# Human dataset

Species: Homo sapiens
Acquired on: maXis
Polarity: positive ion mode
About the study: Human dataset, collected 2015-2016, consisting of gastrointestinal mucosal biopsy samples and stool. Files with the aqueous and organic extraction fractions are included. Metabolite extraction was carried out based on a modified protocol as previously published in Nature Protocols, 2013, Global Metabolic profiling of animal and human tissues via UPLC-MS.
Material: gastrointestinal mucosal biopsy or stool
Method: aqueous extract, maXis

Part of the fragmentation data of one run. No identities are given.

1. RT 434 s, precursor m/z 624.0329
m/z;INTENSITY
477.988;55
540.005;149
558.015;49
622.029;1000

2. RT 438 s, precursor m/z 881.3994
m/z;INTENSITY
91.053;120
103.052;133
110.070;210
120.079;1000
129.101;408
136.075;414
141.099;130
143.119;153
159.089;140
187.078;121
199.071;135
215.139;152
235.108;142
242.145;130
259.099;133
417.249;142
541.269;139
861.465;156

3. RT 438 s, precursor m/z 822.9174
m/z;INTENSITY
110.071;341
120.079;531
129.101;1000
130.062;515
130.105;395
136.074;984
153.100;310
159.091;866
169.136;458
189.089;355
193.102;296
201.120;318
217.079;294
231.116;386
244.093;422
245.087;310
300.151;306
339.164;337

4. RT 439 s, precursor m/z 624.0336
m/z;INTENSITY
477.989;45
540.005;124
558.017;44
622.029;1000

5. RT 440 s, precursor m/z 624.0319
m/z;INTENSITY
477.988;54
540.005;124
558.015;42
622.029;1000

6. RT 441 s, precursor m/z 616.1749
m/z;INTENSITY
149.023;98
228.199;76
277.118;124
319.157;87
359.053;80
393.974;87
415.979;88
463.001;77
470.965;94
497.176;81
498.149;107
557.163;404
558.024;92
558.168;139
582.812;78
614.066;88
614.181;137
616.174;1000

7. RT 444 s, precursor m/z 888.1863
m/z;INTENSITY
103.051;229
110.073;274
120.080;1000
121.082;268
129.100;565
136.074;458
159.089;472
167.086;245
169.133;307
183.113;237
186.121;303
195.109;219
200.135;260
213.084;250
228.133;336
266.173;225
288.149;241
300.119;219

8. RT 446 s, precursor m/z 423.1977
m/z;INTENSITY
117.963;70
158.019;71
158.907;76
158.998;91
186.980;77
187.051;71
239.146;76
247.902;99
251.029;82
287.960;79
313.064;70
317.841;68
331.213;118
347.323;74
362.182;72
383.839;78
421.254;94
423.197;1000

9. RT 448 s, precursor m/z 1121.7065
m/z;INTENSITY
120.080;806
129.101;485
136.075;1000
157.134;546
183.147;771
204.132;738
244.094;427
284.195;582
314.115;557
315.125;724
326.170;664
454.230;651
631.335;683
794.399;687
795.405;418
907.479;750
1020.565;433
1092.616;487

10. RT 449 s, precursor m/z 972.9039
m/z;INTENSITY
120.080;1000
121.084;124
129.102;624
130.103;143
132.080;135
175.071;164
200.136;398
201.123;143
217.092;150
228.132;391
235.103;148
242.148;231
327.236;124
332.122;158
337.221;219
355.230;156
731.401;145
732.394;129

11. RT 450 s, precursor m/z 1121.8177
m/z;INTENSITY
120.080;923
129.101;721
136.075;1000
183.149;365
204.134;565
217.066;363
244.091;475
286.120;379
314.114;449
315.126;449
326.171;770
400.214;321
704.362;335
794.401;712
907.483;447
908.490;321
1020.568;347
1091.599;537

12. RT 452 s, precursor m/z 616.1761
m/z;INTENSITY
152.054;116
217.054;121
228.986;137
269.041;130
287.950;119
326.159;117
338.069;130
352.966;114
362.205;116
393.969;116
460.182;117
498.143;144
521.485;117
540.008;128
545.458;123
557.162;486
558.157;299
616.175;1000

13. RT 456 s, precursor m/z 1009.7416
m/z;INTENSITY
110.069;473
120.080;843
129.100;805
136.073;1000
183.149;482
185.125;389
186.125;460
211.141;454
240.132;460
244.094;418
284.200;383
313.188;427
315.126;469
326.169;531
407.146;438
525.271;378
591.268;409
794.411;372

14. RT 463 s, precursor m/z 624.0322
m/z;INTENSITY
393.969;47
477.988;51
540.005;125
558.015;53
622.029;1000

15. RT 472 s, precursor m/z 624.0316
m/z;INTENSITY
477.988;45
540.006;127
558.015;54
622.029;1000

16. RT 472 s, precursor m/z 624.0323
m/z;INTENSITY
477.988;52
540.004;137
558.015;57
622.029;1000

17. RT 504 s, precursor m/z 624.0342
m/z;INTENSITY
477.988;61
540.005;115
558.014;48
622.029;1000

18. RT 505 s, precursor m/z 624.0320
m/z;INTENSITY
477.988;46
540.005;111
622.029;1000

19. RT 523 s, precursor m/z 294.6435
m/z;INTENSITY
115.964;186
117.958;324
149.019;207
184.069;310
194.925;194
196.926;225
202.938;179
206.924;186
214.938;194
216.941;155
237.993;573
238.995;171
252.957;162
255.001;168
256.003;1000
273.000;177
274.031;158
281.011;202

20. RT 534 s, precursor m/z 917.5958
m/z;INTENSITY
120.079;105
129.102;117
203.103;83
216.098;100
265.249;89
266.285;278
284.290;161
308.293;111
339.289;1000
340.291;252
419.253;131
420.287;128
438.296;651
439.299;103
462.294;266
463.306;85
480.304;838
481.313;191

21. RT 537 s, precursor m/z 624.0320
m/z;INTENSITY
477.988;50
540.005;128
558.015;46
622.029;1000

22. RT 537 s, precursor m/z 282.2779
m/z;INTENSITY
104.105;330
112.989;288
118.918;228
135.922;324
136.928;309
138.933;246
154.938;364
157.103;207
180.955;236
184.073;1000
190.869;251
198.962;296
208.883;327
210.883;578
210.966;272
220.869;212
228.894;338
233.900;207

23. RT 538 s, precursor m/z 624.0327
m/z;INTENSITY
477.987;42
540.005;115
622.029;1000

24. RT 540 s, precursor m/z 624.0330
m/z;INTENSITY
477.988;51
540.005;125
622.029;1000

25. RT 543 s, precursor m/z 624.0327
m/z;INTENSITY
477.989;44
540.005;112
622.029;1000

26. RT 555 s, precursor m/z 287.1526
m/z;INTENSITY
118.964;126
136.928;83
156.096;85
165.117;102
180.079;1000
181.083;245
182.090;143
190.876;85
193.020;89
194.096;84
212.924;86
212.947;108
216.884;156
230.874;97
233.892;131
236.895;90
243.899;88
271.200;90

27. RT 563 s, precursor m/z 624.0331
m/z;INTENSITY
477.988;55
540.005;143
558.015;44
622.029;1000

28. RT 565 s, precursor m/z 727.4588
m/z;INTENSITY
112.094;63
121.044;75
133.082;55
136.074;111
154.083;57
155.081;53
169.130;53
202.090;62
226.123;58
293.229;60
302.149;57
365.872;56
454.309;59
479.475;56
503.945;54
624.335;61
686.316;61
727.460;1000

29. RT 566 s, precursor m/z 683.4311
m/z;INTENSITY
129.100;51
132.073;58
169.076;43
175.915;48
180.079;51
191.938;46
226.093;48
240.146;70
329.139;45
355.262;45
356.197;43
398.940;46
404.358;49
406.202;48
456.272;47
532.720;45
680.190;52
683.433;1000

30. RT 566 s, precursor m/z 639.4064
m/z;INTENSITY
136.061;42
147.062;55
184.071;213
239.152;50
248.200;40
269.335;40
273.263;51
283.130;54
287.151;45
335.132;57
335.901;42
381.732;42
401.732;42
407.814;42
427.713;41
461.728;50
553.288;55
639.407;1000

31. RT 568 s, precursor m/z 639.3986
m/z;INTENSITY
104.105;68
121.060;57
141.105;53
149.019;53
157.982;56
172.007;57
184.071;83
185.069;54
185.088;53
218.947;59
227.122;59
240.035;59
283.278;55
302.038;53
322.023;84
345.129;56
363.261;64
639.397;1000

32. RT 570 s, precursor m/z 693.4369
m/z;INTENSITY
99.986;15
110.061;14
134.079;14
149.018;15
160.124;19
251.136;14
264.233;14
273.022;16
280.010;15
301.122;21
446.901;15
481.014;14
489.245;14
527.658;17
542.249;14
550.235;14
650.800;14
693.438;1000

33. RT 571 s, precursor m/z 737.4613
m/z;INTENSITY
130.059;68
141.061;64
173.123;86
184.061;87
230.061;59
239.106;76
251.149;66
354.154;76
372.191;67
383.041;72
459.225;62
460.807;64
519.743;64
622.000;62
639.627;60
643.963;62
734.020;66
737.462;1000

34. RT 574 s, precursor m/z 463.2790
m/z;INTENSITY
111.038;48
126.961;37
136.055;80
147.938;29
155.058;29
157.073;36
199.084;40
215.077;29
237.233;33
259.084;30
262.145;28
301.068;30
302.142;29
337.140;49
338.158;29
351.721;28
370.144;30
463.279;1000

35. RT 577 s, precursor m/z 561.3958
m/z;INTENSITY
118.919;15
121.066;16
136.059;14
152.059;21
215.912;16
283.265;20
301.141;28
304.198;14
314.004;16
319.967;15
340.955;15
421.116;15
428.136;15
454.745;16
477.239;23
493.319;16
517.561;16
561.396;1000

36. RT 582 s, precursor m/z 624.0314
m/z;INTENSITY
477.987;59
540.004;116
558.015;57
622.029;1000

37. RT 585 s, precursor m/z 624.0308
m/z;INTENSITY
477.989;48
540.005;116
558.015;43
622.029;1000

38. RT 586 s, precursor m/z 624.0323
m/z;INTENSITY
477.988;46
540.005;125
558.014;40
622.029;1000

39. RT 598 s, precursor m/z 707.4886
m/z;INTENSITY
120.080;127
129.103;151
135.103;111
136.060;134
160.092;114
162.093;118
165.099;129
184.068;183
192.095;111
205.113;142
245.078;116
275.120;138
341.150;111
383.180;136
417.871;160
611.793;140
678.703;123
707.487;1000

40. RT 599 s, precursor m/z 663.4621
m/z;INTENSITY
129.036;55
152.062;63
181.099;54
182.066;70
184.073;204
189.117;55
192.983;60
352.025;59
370.173;63
370.904;62
393.973;71
426.406;58
540.015;94
540.155;60
558.675;54
562.567;64
622.028;1000
663.462;666

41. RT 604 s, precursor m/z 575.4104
m/z;INTENSITY
121.097;94
184.067;104
233.903;99
261.880;99
279.226;144
307.065;98
307.100;108
309.788;115
314.920;94
361.089;102
417.741;102
425.389;110
426.747;105
451.698;108
454.719;98
530.012;96
564.847;101
575.409;1000

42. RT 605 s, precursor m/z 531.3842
m/z;INTENSITY
133.096;73
156.091;63
193.915;61
195.005;58
223.096;56
256.304;68
261.897;61
313.201;67
327.046;77
333.149;61
334.315;77
374.365;62
388.774;59
399.126;63
421.234;68
442.698;59
446.256;57
531.384;1000

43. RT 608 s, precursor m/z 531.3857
m/z;INTENSITY
136.066;104
195.004;100
220.040;118
247.202;114
274.036;121
289.145;98
369.329;100
379.084;107
389.786;96
403.147;105
418.908;104
434.651;98
452.100;100
466.717;98
475.237;119
482.667;100
488.734;109
531.385;1000

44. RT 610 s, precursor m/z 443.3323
m/z;INTENSITY
111.076;31
118.934;34
135.119;34
136.986;34
151.015;35
179.016;31
180.025;32
200.995;31
208.027;31
245.953;34
248.801;35
285.036;34
301.131;33
317.770;31
320.881;34
353.272;34
383.201;35
443.331;1000

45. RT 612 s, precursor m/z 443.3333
m/z;INTENSITY
113.096;128
142.949;95
172.867;120
183.030;92
189.021;120
231.962;95
259.073;140
273.964;102
301.184;90
324.796;90
343.334;90
352.189;104
365.834;90
366.241;99
393.243;95
401.226;112
419.164;156
443.332;1000

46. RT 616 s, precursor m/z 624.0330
m/z;INTENSITY
477.989;43
540.005;116
622.029;1000

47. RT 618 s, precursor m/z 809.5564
m/z;INTENSITY
98.990;54
102.055;58
111.076;49
117.058;53
160.040;60
184.070;251
266.942;45
284.258;44
311.926;47
315.174;45
418.867;49
434.195;49
444.214;61
522.897;50
583.782;47
604.108;45
632.867;46
809.557;1000

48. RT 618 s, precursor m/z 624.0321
m/z;INTENSITY
477.988;51
540.005;130
558.016;50
622.029;1000

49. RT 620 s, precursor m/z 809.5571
m/z;INTENSITY
111.057;47
112.084;47
159.090;50
181.006;46
184.073;169
200.137;48
259.105;47
280.164;46
281.807;57
283.259;50
327.183;46
404.236;47
455.992;52
481.218;46
503.163;47
619.893;56
656.664;54
809.557;1000

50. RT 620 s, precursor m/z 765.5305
m/z;INTENSITY
104.955;36
125.002;35
157.101;37
177.111;36
184.072;201
235.100;38
250.123;36
308.169;37
363.212;36
376.256;40
425.159;37
427.174;35
517.792;36
528.841;35
712.850;45
729.338;47
763.643;38
765.529;1000

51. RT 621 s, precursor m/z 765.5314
m/z;INTENSITY
132.082;27
133.932;30
159.088;26
160.095;27
161.100;29
167.076;26
168.118;31
184.072;184
186.071;61
304.183;34
417.160;26
427.063;30
448.043;27
529.449;27
536.277;26
706.891;28
762.586;40
765.531;1000

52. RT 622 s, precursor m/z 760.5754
m/z;INTENSITY
125.000;74
133.085;172
134.105;70
135.112;76
177.115;142
184.073;1000
185.074;133
329.299;67
364.709;72
388.257;65
438.772;67
441.256;107
547.349;99
642.338;69
743.541;69
758.568;118
759.057;68
760.577;175

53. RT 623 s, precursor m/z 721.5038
m/z;INTENSITY
124.995;19
177.117;19
184.071;44
229.215;16
230.143;16
267.155;16
307.155;18
347.820;19
414.120;16
471.232;16
495.376;21
508.318;19
527.010;17
560.316;22
619.585;16
661.880;16
719.067;17
721.503;1000

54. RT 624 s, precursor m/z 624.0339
m/z;INTENSITY
477.986;61
540.004;126
558.015;58
622.029;1000

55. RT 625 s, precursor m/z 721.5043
m/z;INTENSITY
88.928;20
95.083;27
135.087;20
176.105;21
184.072;34
184.931;21
301.130;21
353.249;21
415.181;22
467.735;20
471.120;22
480.912;23
484.270;20
530.969;20
618.230;23
672.198;25
719.770;21
721.504;1000

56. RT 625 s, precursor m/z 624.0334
m/z;INTENSITY
477.987;44
540.005;120
622.029;1000

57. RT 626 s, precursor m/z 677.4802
m/z;INTENSITY
139.076;16
181.996;14
224.032;13
243.134;12
254.084;12
299.195;12
304.180;12
361.157;14
404.765;14
406.086;21
425.206;13
479.828;12
531.877;13
554.960;14
572.274;15
591.124;14
675.268;12
677.481;1000

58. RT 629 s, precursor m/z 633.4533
m/z;INTENSITY
107.084;20
119.088;21
152.054;17
175.062;15
195.087;16
295.104;19
309.158;20
358.894;19
361.225;19
363.287;21
385.184;16
397.187;16
400.931;20
422.912;21
495.826;16
499.129;18
622.027;18
633.453;1000

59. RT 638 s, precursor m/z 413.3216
m/z;INTENSITY
91.052;62
141.977;57
146.977;58
150.873;56
154.118;64
181.123;70
185.020;71
189.024;66
202.967;61
211.971;59
216.092;62
225.060;60
238.200;61
241.046;62
309.868;59
337.206;133
344.812;57
413.319;1000

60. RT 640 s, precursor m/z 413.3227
m/z;INTENSITY
97.978;40
99.079;40
135.018;41
137.095;46
139.990;43
143.985;43
155.999;46
163.022;48
168.015;47
182.037;44
190.015;43
194.009;47
195.176;44
301.762;46
339.220;45
357.228;48
369.298;54
413.322;1000

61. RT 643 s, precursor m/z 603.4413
m/z;INTENSITY
115.103;45
175.083;50
184.889;71
228.980;50
233.899;54
235.893;47
252.913;50
279.848;49
301.144;49
308.991;48
310.005;52
418.172;53
429.120;57
459.496;47
471.819;65
485.807;47
518.041;46
603.442;1000

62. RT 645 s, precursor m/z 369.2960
m/z;INTENSITY
107.088;63
122.990;70
124.991;73
126.965;65
149.157;66
160.002;73
170.005;63
172.996;86
182.985;62
189.002;62
189.840;65
191.019;74
267.160;63
283.086;63
286.135;71
327.222;63
339.217;127
369.296;1000

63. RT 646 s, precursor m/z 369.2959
m/z;INTENSITY
103.954;116
121.024;112
126.963;119
143.018;121
143.825;121
145.099;104
145.964;121
151.039;112
167.035;110
174.994;110
185.009;104
187.032;116
224.958;110
257.084;104
321.198;136
326.313;131
327.229;246
369.297;1000

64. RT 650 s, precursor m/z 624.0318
m/z;INTENSITY
393.969;44
477.988;62
540.005;138
558.016;53
622.029;1000

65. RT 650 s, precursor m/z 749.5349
m/z;INTENSITY
120.091;51
129.050;65
159.073;52
179.093;50
181.014;54
184.071;513
184.099;74
340.185;54
343.117;51
361.164;48
362.282;51
395.260;56
421.210;54
449.104;48
452.374;51
668.165;54
683.434;54
749.533;1000

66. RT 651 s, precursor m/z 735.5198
m/z;INTENSITY
129.109;121
149.135;108
184.074;1000
185.070;177
226.153;112
319.772;113
321.216;113
335.297;104
368.115;117
436.128;115
510.684;110
542.968;128
555.485;113
559.822;106
590.018;125
627.129;102
732.561;108
735.520;862

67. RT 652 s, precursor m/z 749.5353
m/z;INTENSITY
117.896;54
134.084;65
167.091;54
184.074;579
233.083;54
243.088;56
318.823;64
332.957;56
350.196;58
355.888;55
372.721;60
404.006;57
421.193;68
429.816;56
605.552;70
615.303;80
746.682;68
749.535;1000

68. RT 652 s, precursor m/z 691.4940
m/z;INTENSITY
167.014;61
174.985;48
179.011;51
184.072;60
219.021;49
239.125;46
277.052;67
304.170;57
324.119;55
355.139;48
367.191;47
393.156;46
435.733;47
453.216;46
546.280;62
551.370;46
562.054;47
691.494;1000

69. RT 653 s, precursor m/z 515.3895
m/z;INTENSITY
161.090;36
184.019;35
202.978;53
233.083;35
248.097;48
295.982;33
321.208;37
322.008;40
343.187;35
346.772;46
351.928;43
352.327;38
356.140;38
363.102;35
399.718;38
421.140;41
454.152;35
515.390;1000

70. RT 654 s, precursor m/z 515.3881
m/z;INTENSITY
141.991;23
165.111;20
174.898;20
202.891;21
211.023;27
218.001;22
259.909;24
277.045;25
310.057;23
324.155;24
331.950;22
350.997;25
355.038;20
394.060;21
430.736;20
441.729;21
468.217;20
515.391;1000

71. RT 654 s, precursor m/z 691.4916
m/z;INTENSITY
133.085;89
158.139;87
170.093;80
184.102;76
199.005;97
223.043;76
343.174;77
367.192;77
369.245;80
395.758;84
427.425;91
549.933;76
556.263;80
580.410;79
591.143;79
665.450;83
667.487;79
691.492;1000

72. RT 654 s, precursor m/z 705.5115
m/z;INTENSITY
97.969;43
136.122;60
145.063;41
155.122;40
184.040;41
184.072;131
201.136;40
202.076;44
219.015;42
231.121;46
259.243;43
267.257;43
339.297;136
340.295;70
342.300;43
364.258;59
367.669;57
705.512;1000

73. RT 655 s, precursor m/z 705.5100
m/z;INTENSITY
61.999;31
104.051;40
133.089;47
136.062;29
145.051;33
184.070;155
209.055;33
227.098;29
339.290;80
340.306;39
347.283;30
364.260;43
384.105;33
420.259;34
461.322;30
568.201;31
622.032;34
705.510;1000

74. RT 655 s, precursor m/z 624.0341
m/z;INTENSITY
477.988;63
540.005;138
558.015;41
622.029;1000
